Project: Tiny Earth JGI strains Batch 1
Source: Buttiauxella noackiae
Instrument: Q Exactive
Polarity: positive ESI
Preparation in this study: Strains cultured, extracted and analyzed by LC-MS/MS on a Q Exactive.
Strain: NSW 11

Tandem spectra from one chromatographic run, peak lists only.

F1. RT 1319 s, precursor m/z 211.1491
132.9612 100
98.9779 74
191.9757 60
150.9722 52
116.9887 38
211.1486 32
70.0673 32
197.1327 28
145.0007 24
163.0217 23
146.9771 19
187.0121 18
181.1010 13
172.9963 13

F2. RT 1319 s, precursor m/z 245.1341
70.0675 100
211.1490 73
132.9615 56
191.9761 48
86.0990 40
57.0720 35
150.9725 25
181.1014 23
95.0882 22
81.0723 19
83.0880 18
149.0269 18
235.1746 17
120.0838 17

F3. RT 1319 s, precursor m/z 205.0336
132.9612 100
98.9779 71
150.9721 46
191.9757 43
116.9887 31
70.0673 24
145.0007 19
163.0217 18
197.1327 17
146.9771 15
130.9848 14
187.0121 13
172.9963 10
86.0988 10

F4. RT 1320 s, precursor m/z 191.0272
98.9778 100
132.9611 85
116.9886 42
150.9720 38
163.0215 21
70.0672 18
145.0005 15
146.9770 13
187.0118 11
130.9847 10
172.9960 10
86.0987 8
181.1008 7
173.9645 7

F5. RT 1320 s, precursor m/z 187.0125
98.9778 100
132.9611 69
116.9886 36
150.9720 31
163.0215 19
70.0673 14
146.9770 11
145.0005 10
130.9847 8
172.9961 8
187.0119 8
86.0988 6
184.9963 6
173.9645 5

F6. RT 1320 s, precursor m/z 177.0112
98.9778 100
132.9610 61
116.9885 38
150.9719 30
163.0214 15
70.0672 10
145.0005 9
146.9769 9
149.0265 9
172.9960 6
130.9846 6
104.9658 5
177.0106 5
119.0216 5

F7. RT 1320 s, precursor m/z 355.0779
70.0675 100
91.0600 88
73.0492 81
285.0161 56
355.0779 48
57.0720 38
86.0990 37
72.0832 34
229.1600 30
149.0268 27
103.0782 25
95.0882 24
81.0724 23
98.9869 23

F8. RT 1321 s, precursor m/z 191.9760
98.9777 100
132.9610 90
191.9753 45
116.9885 44
150.9719 41
163.0214 26
70.0672 18
146.9769 16
145.0004 16
187.0117 12
130.9846 12
172.9960 11
181.1007 9
173.9644 8

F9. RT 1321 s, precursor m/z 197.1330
132.9611 100
98.9778 92
191.9755 53
150.9720 47
116.9886 41
197.1325 27
70.0673 26
163.0216 23
145.0006 18
146.9770 16
187.0119 14
130.9847 14
172.9961 14
181.1009 11

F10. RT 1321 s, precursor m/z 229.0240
132.9613 100
70.0674 65
211.1487 65
191.9758 64
150.9722 51
197.1328 42
98.9780 32
86.0989 23
72.0830 17
181.1012 17
57.0719 16
149.9644 14
172.9964 14
116.9888 14

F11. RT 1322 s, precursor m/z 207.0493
132.9612 100
98.9779 81
191.9757 50
150.9722 47
116.9887 37
70.0673 32
197.1327 23
163.0217 20
145.0007 20
146.9771 15
187.0121 14
130.9848 13
181.1011 12
86.0988 12

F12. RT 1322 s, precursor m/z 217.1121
132.9613 100
191.9758 64
150.9722 53
70.0674 52
211.1487 49
98.9779 49
197.1328 38
145.0007 27
116.9888 22
181.1011 22
146.9772 21
163.0218 21
86.0989 19
187.0122 18

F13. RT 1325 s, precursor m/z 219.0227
132.9613 100
191.9758 58
150.9722 50
70.0674 49
211.1487 48
98.9780 35
197.1328 33
145.0007 24
146.9772 19
86.0989 18
181.1012 17
187.0122 16
116.9888 15
172.9964 13

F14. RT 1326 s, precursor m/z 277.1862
70.0675 100
57.0720 52
235.1747 40
120.0839 33
136.0790 31
73.0492 31
261.1293 28
91.0601 27
95.0882 26
149.0269 25
277.1862 24
81.0724 22
83.0881 22
86.0990 21

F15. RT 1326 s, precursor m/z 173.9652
98.9777 100
132.9610 57
116.9885 41
150.9718 29
163.0214 16
70.0672 9
149.0264 9
146.9769 9
145.0004 8
158.9996 7
130.9846 6
134.9992 5
173.9644 5
119.0215 5

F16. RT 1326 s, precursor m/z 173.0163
98.9777 100
132.9609 57
116.9884 41
150.9718 29
163.0213 16
149.0263 9
70.0672 9
146.9768 8
145.0004 7
158.9996 7
130.9846 6
134.9991 6
119.0215 5
161.0152 5

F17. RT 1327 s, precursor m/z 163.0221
98.9776 100
132.9609 43
116.9884 32
150.9717 14
163.0213 12
158.9995 9
149.0263 6
70.0672 6
146.9768 6
145.0003 5
119.0214 4
130.9845 4
161.0152 3
161.0326 3

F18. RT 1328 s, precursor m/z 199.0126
132.9612 100
98.9779 89
150.9721 48
191.9756 47
116.9887 43
70.0673 26
197.1326 24
163.0216 22
146.9771 18
145.0006 16
172.9962 14
187.0120 14
130.9848 13
181.1010 12

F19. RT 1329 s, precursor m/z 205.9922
132.9613 100
98.9779 73
191.9757 48
150.9722 47
116.9887 36
70.0673 34
197.1327 22
163.0217 19
146.9772 17
145.0007 17
130.9848 17
86.0988 14
187.0122 14
181.1011 13

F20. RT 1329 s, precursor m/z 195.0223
132.9611 100
98.9778 94
150.9720 46
191.9755 46
116.9886 44
163.0216 25
70.0673 24
145.0006 16
146.9770 16
130.9847 15
172.9961 13
187.0119 13
149.0266 10
181.1009 9

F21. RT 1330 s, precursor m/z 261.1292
70.0674 100
181.1013 55
57.0720 52
191.9760 39
235.1745 39
261.1292 36
120.0838 36
132.9614 35
245.1338 35
136.0789 34
149.0268 33
95.0882 27
73.0491 27
225.0480 24

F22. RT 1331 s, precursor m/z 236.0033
70.0674 100
132.9614 75
211.1488 74
191.9759 64
197.1329 54
150.9723 34
86.0989 31
181.1012 26
72.0831 25
57.0720 24
149.0267 21
98.9780 18
172.9965 18
98.0627 17

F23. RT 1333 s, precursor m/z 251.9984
70.0675 100
191.9760 49
211.1489 48
57.0720 43
132.9614 38
181.1013 37
235.1745 34
149.0268 32
86.0989 31
225.0480 27
136.0789 27
73.0491 24
245.1338 24
104.9951 23

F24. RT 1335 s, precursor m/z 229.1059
132.9614 100
70.0674 72
211.1488 58
191.9759 58
150.9723 52
197.1329 45
98.9780 35
86.0989 24
72.0831 20
57.0719 20
181.1012 17
149.0267 15
116.9888 15
172.9965 15

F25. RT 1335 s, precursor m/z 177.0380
98.9778 100
132.9610 52
116.9885 40
150.9719 28
163.0215 14
70.0672 10
149.0265 9
172.9960 8
145.0005 7
146.9770 7
130.9846 6
134.9993 5
158.9997 5
119.0216 5

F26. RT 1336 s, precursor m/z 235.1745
70.0674 100
211.1488 74
191.9759 68
132.9614 65
197.1329 44
86.0989 31
150.9723 31
57.0720 29
181.1013 29
149.0268 23
72.0831 23
172.9965 18
184.9966 18
235.1744 17

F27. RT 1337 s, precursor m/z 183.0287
98.9778 100
132.9611 67
116.9886 44
150.9720 30
163.0215 18
70.0672 14
146.9770 10
172.9960 10
177.0107 8
145.0005 8
181.1008 8
130.9847 8
149.0265 7
176.9881 7

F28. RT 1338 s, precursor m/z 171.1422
98.9778 100
132.9611 49
116.9886 39
150.9720 24
163.0215 13
70.0673 10
149.0266 8
146.9770 7
158.9998 6
145.0005 6
130.9847 5
134.9993 5
86.0987 5
72.0829 4

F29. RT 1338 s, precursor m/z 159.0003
98.9777 100
132.9610 40
116.9885 38
150.9718 14
158.9996 8
149.0264 6
70.0672 5
146.9769 5
134.9992 5
145.0004 4
119.0215 4
130.9846 4
140.9636 3
131.0043 3

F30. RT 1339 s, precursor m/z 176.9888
98.9778 100
132.9610 55
116.9885 43
150.9719 29
163.0214 15
70.0672 10
149.0265 9
172.9960 8
146.9770 8
145.0005 8
130.9847 6
176.9881 6
134.9993 5
119.0216 5

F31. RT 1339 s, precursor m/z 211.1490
132.9613 100
98.9779 82
70.0674 53
150.9722 51
191.9758 51
211.1487 44
197.1328 40
116.9888 37
181.1011 26
163.0217 20
146.9772 19
145.0007 19
86.0988 19
187.0121 16

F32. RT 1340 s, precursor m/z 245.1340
70.0674 100
211.1489 79
132.9614 48
191.9760 42
86.0990 36
181.1013 31
57.0720 29
150.9724 23
149.0268 21
235.1745 19
73.0491 18
120.0838 17
136.0789 17
225.0480 16

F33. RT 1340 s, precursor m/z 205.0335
132.9613 100
98.9779 86
191.9757 48
150.9722 48
116.9887 43
70.0673 33
197.1328 27
163.0217 19
181.1011 18
130.9848 16
146.9772 16
145.0007 16
172.9963 16
187.0122 14

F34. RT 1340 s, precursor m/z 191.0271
98.9779 100
132.9612 76
116.9887 48
150.9721 35
163.0216 21
70.0673 19
146.9771 12
172.9962 12
130.9848 11
145.0006 11
187.0120 11
181.1010 10
86.0988 8
149.0267 8

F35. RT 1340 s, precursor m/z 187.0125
98.9779 100
132.9612 62
116.9886 42
150.9721 32
163.0216 20
70.0673 16
172.9962 11
146.9771 11
145.0006 10
130.9848 9
187.0120 9
181.1010 8
177.0108 8
184.9964 7

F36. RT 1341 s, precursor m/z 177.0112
98.9779 100
132.9613 43
116.9887 39
150.9721 21
70.0674 10
163.0217 9
149.0267 7
134.9995 6
146.9771 5
130.9848 5
172.9962 5
86.0989 5
145.0007 5
119.0218 5

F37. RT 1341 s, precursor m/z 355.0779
91.0600 100
73.0492 89
285.0162 73
70.0675 72
355.0780 58
149.0269 33
57.0720 29
103.0782 25
86.0990 24
98.9869 24
119.0886 23
72.0832 23
299.0686 22
71.0879 21

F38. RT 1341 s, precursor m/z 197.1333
132.9612 100
98.9778 94
191.9756 49
150.9721 46
116.9886 46
197.1326 30
70.0673 27
163.0216 25
172.9962 17
130.9848 17
146.9771 17
145.0006 15
181.1009 15
187.0120 14

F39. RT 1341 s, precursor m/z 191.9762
98.9779 100
132.9612 71
116.9886 44
150.9721 34
191.9756 34
70.0673 23
163.0216 21
146.9770 12
130.9847 11
172.9962 11
181.1010 10
145.0006 10
86.0988 9
187.0120 9

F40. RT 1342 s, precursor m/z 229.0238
132.9613 100
70.0674 74
211.1487 57
191.9758 53
150.9722 49
197.1328 41
98.9780 34
86.0989 25
57.0719 21
72.0830 18
181.1012 18
172.9964 16
116.9888 15
149.0267 15

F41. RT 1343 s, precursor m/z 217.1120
132.9613 100
191.9758 64
70.0674 55
211.1487 52
98.9779 49
150.9722 48
197.1328 43
181.1011 26
146.9772 25
116.9887 24
145.0007 23
163.0217 22
86.0988 19
187.0122 18

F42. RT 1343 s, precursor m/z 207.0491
132.9612 100
98.9779 88
150.9721 46
191.9757 46
116.9887 44
70.0673 33
197.1327 28
163.0217 20
145.0007 16
172.9963 15
130.9848 15
146.9771 15
86.0988 14
187.0121 14

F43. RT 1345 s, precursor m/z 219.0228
132.9613 100
191.9758 61
70.0674 59
211.1487 56
150.9722 51
98.9779 40
197.1328 38
181.1011 34
146.9771 22
86.0988 22
116.9887 19
172.9964 17
145.0007 17
184.9964 16

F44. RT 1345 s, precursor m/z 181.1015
98.9777 100
132.9610 56
116.9885 46
150.9719 28
163.0214 15
70.0672 12
149.0264 12
146.9769 9
181.1008 9
172.9960 9
177.0106 8
130.9846 7
134.9993 7
145.0005 7

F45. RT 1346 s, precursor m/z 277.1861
70.0675 100
57.0720 56
73.0492 48
235.1746 41
91.0600 37
136.0789 35
261.1292 34
149.0269 34
120.0839 31
277.1861 26
103.0781 25
71.0879 23
245.1339 22
95.0882 22

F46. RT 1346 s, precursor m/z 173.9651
98.9778 100
132.9611 45
116.9886 37
150.9720 20
70.0673 11
163.0215 10
149.0266 7
146.9770 6
130.9847 5
86.0988 5
119.0217 5
158.9998 5
72.0830 5
134.9994 4

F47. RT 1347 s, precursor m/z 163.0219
98.9777 100
132.9609 40
116.9884 37
150.9718 14
163.0213 11
158.9996 8
149.0264 6
70.0672 5
146.9768 5
119.0215 4
134.9992 4
130.9845 4
145.0004 4
161.0152 4

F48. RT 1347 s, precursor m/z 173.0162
98.9777 100
132.9609 50
116.9884 41
150.9718 25
163.0213 15
149.0264 10
70.0672 8
146.9769 7
158.9996 7
130.9846 6
145.0004 5
134.9992 5
119.0215 5
161.0153 5

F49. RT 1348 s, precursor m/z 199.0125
98.9779 100
132.9612 89
116.9887 44
150.9722 41
191.9757 34
70.0673 33
197.1327 19
163.0217 17
146.9771 15
130.9848 14
172.9963 12
145.0007 12
181.1011 12
86.0988 12

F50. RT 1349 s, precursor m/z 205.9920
132.9612 100
98.9779 90
150.9722 52
191.9757 51
116.9887 42
70.0673 34
197.1327 23
163.0217 20
130.9848 19
146.9772 17
172.9963 16
181.1011 16
145.0007 14
187.0121 14

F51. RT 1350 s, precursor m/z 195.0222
98.9779 100
132.9612 83
191.9756 44
116.9887 44
150.9721 41
163.0216 22
70.0673 22
172.9962 16
130.9848 14
146.9771 13
181.1009 12
145.0006 11
187.0120 11
149.0266 10

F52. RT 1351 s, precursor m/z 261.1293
70.0675 100
181.1013 70
57.0720 51
191.9760 41
73.0491 41
120.0838 40
261.1292 40
245.1339 39
136.0789 39
235.1745 35
149.0268 34
91.0600 29
132.9614 27
225.0480 26

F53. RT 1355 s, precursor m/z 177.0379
98.9777 100
132.9610 51
116.9885 46
150.9719 30
163.0214 15
149.0264 11
70.0672 10
172.9960 9
146.9769 8
134.9993 7
130.9846 6
145.0005 6
158.9997 6
131.0043 6

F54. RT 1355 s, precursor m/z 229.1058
132.9613 100
70.0674 72
191.9758 61
150.9723 54
211.1487 54
197.1329 44
98.9780 42
86.0989 24
181.1012 22
116.9888 19
72.0830 19
57.0719 18
172.9964 18
149.0266 17

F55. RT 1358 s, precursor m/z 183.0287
98.9777 100
132.9610 65
116.9885 51
150.9719 32
163.0214 16
70.0672 13
172.9960 10
146.9769 9
177.0107 9
149.0265 9
181.1008 8
130.9846 8
134.9992 8
145.0005 7

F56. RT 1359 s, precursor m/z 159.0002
98.9777 100
132.9610 36
116.9885 35
150.9719 13
158.9996 7
149.0264 7
70.0672 6
146.9769 5
119.0215 4
131.0043 4
134.9992 4
130.9846 3
112.9936 3
101.0107 3

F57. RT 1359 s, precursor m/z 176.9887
98.9778 100
132.9611 52
116.9886 46
150.9720 27
163.0215 14
70.0673 12
149.0265 10
172.9960 8
146.9770 8
134.9993 6
119.0216 6
130.9847 6
86.0987 5
145.0005 5

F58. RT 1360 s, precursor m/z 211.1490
132.9612 100
98.9779 88
191.9757 57
150.9722 50
116.9887 42
70.0673 38
211.1486 34
197.1327 31
181.1011 22
163.0217 21
146.9771 18
172.9963 16
145.0007 15
149.0266 15

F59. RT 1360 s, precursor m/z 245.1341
70.0675 100
211.1490 73
132.9614 53
191.9760 48
181.1014 38
86.0990 34
57.0720 27
150.9724 26
149.0268 25
120.0838 24
136.0789 23
245.1340 21
73.0491 20
235.1746 20

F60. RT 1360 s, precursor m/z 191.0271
98.9779 100
132.9612 65
116.9887 46
150.9721 30
70.0673 20
163.0217 16
146.9771 11
181.1010 10
172.9962 10
130.9848 9
177.0109 9
145.0006 8
149.0267 7
134.9995 7

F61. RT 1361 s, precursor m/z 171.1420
98.9778 100
132.9610 50
116.9885 45
150.9719 27
163.0214 13
70.0672 9
149.0265 9
158.9997 7
146.9770 7
134.9993 6
130.9846 6
119.0216 5
145.0005 5
131.0043 5

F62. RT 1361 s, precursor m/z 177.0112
98.9778 100
132.9611 54
116.9886 47
150.9719 29
163.0215 14
70.0672 11
149.0265 11
177.0107 9
172.9960 8
146.9770 8
134.9993 7
130.9847 6
145.0005 6
119.0216 6

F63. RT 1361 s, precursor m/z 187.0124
98.9778 100
132.9611 61
116.9886 48
150.9720 30
163.0216 20
70.0673 18
181.1009 12
172.9961 11
146.9771 10
177.0108 10
130.9847 8
134.9994 8
149.0266 8
86.0988 8

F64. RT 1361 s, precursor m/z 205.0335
132.9613 100
98.9779 91
191.9757 50
150.9722 47
116.9887 44
70.0674 29
197.1328 19
163.0217 18
130.9849 17
181.1011 17
172.9963 16
146.9772 15
145.0007 14
187.0121 11

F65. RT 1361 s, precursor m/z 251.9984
70.0675 100
57.0720 42
191.9760 41
181.1014 38
73.0491 36
149.0268 35
211.1489 35
132.9614 33
136.0789 29
225.0480 28
91.0600 28
235.1745 28
86.0990 26
120.0838 24

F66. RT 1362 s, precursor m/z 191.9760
98.9779 100
132.9612 64
116.9887 47
191.9756 36
150.9721 31
163.0216 20
70.0673 18
146.9771 12
172.9962 11
181.1010 10
177.0109 9
130.9848 9
145.0006 8
187.0121 8

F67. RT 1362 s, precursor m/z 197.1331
98.9779 100
132.9612 88
191.9757 49
116.9887 47
150.9721 44
70.0673 24
163.0217 23
197.1327 20
172.9962 16
181.1010 15
146.9771 15
130.9848 13
145.0007 12
187.0121 11

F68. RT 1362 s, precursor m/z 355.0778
91.0600 100
73.0492 79
285.0163 69
355.0780 56
70.0675 52
149.0269 29
103.0782 25
57.0720 25
299.0685 22
86.0990 21
98.9870 18
171.0181 17
71.0879 16
72.0832 16

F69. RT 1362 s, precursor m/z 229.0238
132.9614 100
70.0674 66
191.9759 57
150.9723 48
98.9780 48
211.1489 41
197.1330 28
116.9889 20
86.0989 20
181.1013 18
172.9965 17
57.0720 16
149.0268 15
72.0831 14

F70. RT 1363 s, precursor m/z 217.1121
132.9613 100
191.9758 73
98.9779 53
70.0674 52
150.9722 50
211.1487 45
197.1328 34
181.1012 31
116.9888 27
146.9772 23
163.0217 21
172.9964 19
187.0122 19
145.0007 18

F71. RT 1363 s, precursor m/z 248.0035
70.0674 100
211.1488 64
191.9760 57
132.9614 55
181.1013 45
57.0720 32
86.0989 31
149.0268 30
245.1338 29
235.1744 27
150.9723 26
120.0838 25
136.0789 24
225.0480 23

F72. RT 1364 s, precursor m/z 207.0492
98.9779 100
132.9612 99
191.9756 53
150.9721 53
116.9886 47
70.0673 35
197.1326 27
181.1010 21
163.0216 20
146.9771 18
172.9962 16
187.0120 15
145.0006 15
130.9848 14

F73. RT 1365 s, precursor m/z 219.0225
132.9613 100
191.9757 62
150.9722 50
70.0673 49
98.9779 46
211.1486 43
197.1327 30
181.1011 23
116.9887 23
146.9772 21
86.0988 16
172.9963 15
145.0007 15
149.0266 15

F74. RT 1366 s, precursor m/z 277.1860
70.0675 100
57.0720 51
136.0790 46
261.1294 45
235.1746 42
73.0492 42
120.0839 36
149.0269 36
91.0600 33
103.0782 26
245.1339 25
277.1861 24
95.0882 24
191.9761 23

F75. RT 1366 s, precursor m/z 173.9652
98.9777 100
132.9610 45
116.9885 45
150.9719 24
163.0214 13
149.0264 9
70.0672 8
158.9996 7
146.9769 7
134.9992 7
119.0215 5
130.9846 5
145.0004 5
161.0327 5

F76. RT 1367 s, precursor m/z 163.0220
98.9778 100
116.9885 40
132.9610 39
150.9719 15
163.0215 11
158.9997 8
149.0265 6
70.0672 6
134.9993 5
146.9770 5
119.0216 4
161.0327 4
145.0005 3
130.9846 3

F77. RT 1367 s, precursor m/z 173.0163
98.9778 100
132.9611 49
116.9886 45
150.9720 25
163.0215 13
149.0265 10
70.0672 9
146.9770 8
134.9993 6
158.9997 6
119.0216 5
145.0005 5
130.9847 5
161.0328 4

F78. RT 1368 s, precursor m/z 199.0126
98.9779 100
132.9612 95
116.9887 53
191.9756 52
150.9721 49
70.0673 27
197.1326 23
163.0216 23
146.9771 18
172.9962 17
181.1010 14
145.0006 14
130.9847 13
187.0120 12

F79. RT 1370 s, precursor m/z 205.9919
132.9612 100
98.9779 96
191.9757 55
116.9887 48
150.9722 48
70.0673 32
163.0217 20
197.1327 19
146.9771 19
181.1011 16
130.9848 16
172.9963 15
145.0006 15
187.0121 12

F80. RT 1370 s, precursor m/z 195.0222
98.9779 100
132.9612 80
116.9887 45
191.9756 40
150.9721 38
70.0673 24
163.0216 19
146.9771 15
181.1010 14
172.9962 12
130.9848 11
145.0006 11
177.0108 9
86.0988 9

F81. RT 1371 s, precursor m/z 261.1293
70.0674 100
191.9760 52
57.0720 51
181.1013 48
73.0491 43
261.1292 41
136.0789 39
132.9614 38
235.1746 38
149.0268 38
120.0838 32
91.0600 29
95.0882 27
225.0481 27

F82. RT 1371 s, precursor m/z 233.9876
70.0674 100
132.9614 85
191.9759 80
211.1488 67
197.1329 41
150.9723 40
181.1012 33
98.9780 33
86.0989 31
149.0267 28
57.0719 28
172.9965 25
72.0831 21
184.9966 19

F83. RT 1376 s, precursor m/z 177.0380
98.9778 100
116.9885 46
132.9610 46
150.9719 27
163.0215 13
149.0265 9
70.0672 9
134.9993 8
146.9770 8
172.9960 7
158.9997 6
145.0005 6
119.0216 6
177.0374 5

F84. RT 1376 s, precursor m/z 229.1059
132.9613 100
191.9759 62
70.0674 54
150.9723 51
98.9780 40
211.1488 38
197.1329 28
181.1012 17
149.0267 17
116.9888 17
172.9964 17
86.0989 17
57.0719 15
149.9644 14

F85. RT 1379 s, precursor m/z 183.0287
98.9779 100
132.9612 53
116.9887 44
150.9721 25
163.0217 13
70.0673 13
134.9995 8
146.9771 8
172.9962 7
177.0109 6
149.0267 6
145.0006 6
130.9848 6
181.1010 6

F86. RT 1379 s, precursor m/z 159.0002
98.9777 100
116.9885 37
132.9610 34
150.9719 13
158.9996 8
149.0264 6
146.9769 5
119.0215 4
70.0672 4
134.9992 4
145.0004 3
101.0107 3
112.9936 3
130.9846 3

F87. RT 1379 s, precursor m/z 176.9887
98.9777 100
116.9885 48
132.9610 47
150.9719 27
163.0214 14
149.0264 10
70.0672 8
146.9769 8
172.9959 7
134.9992 7
119.0215 6
145.0004 6
158.9996 5
130.9846 5

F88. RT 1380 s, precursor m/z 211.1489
132.9613 100
98.9779 99
191.9757 55
116.9887 52
150.9722 48
70.0674 38
211.1486 28
197.1327 26
163.0217 23
181.1011 19
146.9772 19
145.0007 17
172.9964 14
149.0266 14

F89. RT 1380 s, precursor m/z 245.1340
70.0675 100
211.1490 74
191.9761 62
132.9615 58
181.1014 34
86.0990 31
150.9724 31
57.0720 29
149.0269 27
235.1746 25
120.0839 22
98.9781 20
136.0789 20
73.0491 19
